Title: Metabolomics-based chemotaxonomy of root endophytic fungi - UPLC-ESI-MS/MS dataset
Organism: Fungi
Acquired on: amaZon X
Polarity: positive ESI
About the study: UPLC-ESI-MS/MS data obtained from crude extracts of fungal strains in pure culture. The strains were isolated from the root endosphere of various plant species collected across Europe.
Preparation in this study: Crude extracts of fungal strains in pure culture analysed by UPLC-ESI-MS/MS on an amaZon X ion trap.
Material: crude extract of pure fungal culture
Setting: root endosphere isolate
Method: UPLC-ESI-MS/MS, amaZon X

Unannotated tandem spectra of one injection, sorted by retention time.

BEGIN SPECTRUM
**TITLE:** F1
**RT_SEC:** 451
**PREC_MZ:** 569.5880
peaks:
353.166 119, 509.264 999, 510.234 273, 511.293 74
553.059 23
END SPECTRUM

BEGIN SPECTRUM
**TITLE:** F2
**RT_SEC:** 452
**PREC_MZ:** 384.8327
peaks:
223.131 112, 225.126 157, 239.117 89, 241.164 250
253.106 134, 255.139 123, 257.093 110, 259.142 179
271.112 106, 295.181 98, 309.204 105, 325.207 108
331.301 94, 349.178 276, 353.204 90, 365.252 475
367.211 999, 368.192 116
END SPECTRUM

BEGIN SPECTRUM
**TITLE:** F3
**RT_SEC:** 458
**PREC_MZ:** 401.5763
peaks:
201.119 55, 223.116 58, 239.133 73, 241.136 84
255.134 61, 257.208 50, 259.187 50, 267.161 80
313.153 110, 337.219 51, 339.229 72, 353.197 88
365.210 171, 366.232 72, 371.188 119, 383.205 999
384.219 185, 385.212 66
END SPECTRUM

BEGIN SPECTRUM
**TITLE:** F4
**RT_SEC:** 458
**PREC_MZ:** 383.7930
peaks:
209.150 198, 225.136 159, 239.115 156, 241.163 307
243.102 247, 251.100 173, 255.123 323, 259.125 327
267.121 247, 295.189 209, 325.236 192, 337.233 208
341.194 160, 347.208 201, 353.194 280, 365.244 999
366.182 197, 367.216 519
END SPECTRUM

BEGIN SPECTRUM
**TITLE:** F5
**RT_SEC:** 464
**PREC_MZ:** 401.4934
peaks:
223.209 80, 225.141 72, 239.159 45, 241.139 84
243.158 56, 255.170 69, 257.165 60, 259.142 63
267.167 63, 313.220 85, 339.231 382, 340.242 104
353.214 78, 365.246 219, 366.309 47, 371.222 124
383.223 999, 384.220 224
END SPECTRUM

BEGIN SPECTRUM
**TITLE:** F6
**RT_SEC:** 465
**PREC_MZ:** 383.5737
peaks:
223.153 97, 225.132 97, 227.111 88, 235.191 89
239.139 124, 241.145 143, 243.128 109, 253.185 119
255.152 102, 259.116 95, 267.129 110, 269.138 96
295.161 107, 325.250 83, 347.229 166, 353.205 132
365.225 999, 366.225 309
END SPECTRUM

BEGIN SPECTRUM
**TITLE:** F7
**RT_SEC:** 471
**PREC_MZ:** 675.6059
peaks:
415.385 59, 528.324 50, 585.321 227, 586.301 123
603.250 46, 604.302 48, 613.311 174, 614.335 58
629.349 172, 631.314 999, 632.316 399, 633.367 79
639.294 121, 640.361 59, 647.375 99, 657.322 837
658.284 275, 659.292 99
END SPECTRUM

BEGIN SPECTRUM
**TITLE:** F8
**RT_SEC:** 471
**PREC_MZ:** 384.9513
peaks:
199.091 70, 213.133 66, 223.098 135, 235.109 68
239.109 67, 241.146 153, 253.120 86, 257.080 88
259.167 104, 271.154 112, 291.163 80, 331.209 74
349.229 276, 350.249 114, 355.210 109, 365.230 176
367.235 999, 368.261 206
END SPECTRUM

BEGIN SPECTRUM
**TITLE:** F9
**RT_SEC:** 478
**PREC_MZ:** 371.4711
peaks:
185.183 62, 211.139 57, 223.142 103, 235.108 73
241.148 92, 251.166 69, 253.121 110, 255.165 102
271.202 62, 297.161 56, 307.238 55, 309.151 83
317.134 70, 325.240 79, 335.198 210, 336.200 58
353.188 999, 354.181 201
END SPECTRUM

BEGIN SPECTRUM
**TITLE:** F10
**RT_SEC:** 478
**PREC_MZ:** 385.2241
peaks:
223.099 100, 225.147 140, 239.123 146, 241.134 249
243.210 153, 251.131 100, 253.166 128, 255.177 115
259.126 130, 267.178 123, 295.191 168, 323.256 99
325.197 96, 347.223 160, 353.181 150, 365.211 999
366.238 307, 367.209 446
END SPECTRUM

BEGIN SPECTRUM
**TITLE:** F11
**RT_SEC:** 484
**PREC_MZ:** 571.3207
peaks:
497.092 24, 511.042 348, 512.026 130, 513.022 42
539.032 184, 540.020 80, 540.998 92, 542.034 23
556.017 999, 556.956 322, 557.962 85
END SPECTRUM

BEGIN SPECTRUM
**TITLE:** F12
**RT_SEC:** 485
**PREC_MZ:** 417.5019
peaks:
223.168 73, 235.210 69, 241.152 97, 253.103 80
255.122 70, 273.103 65, 291.137 208, 331.233 112
337.240 66, 349.246 218, 350.247 65, 367.237 390
369.202 137, 381.243 296, 385.214 161, 387.260 115
399.260 999, 400.268 226
END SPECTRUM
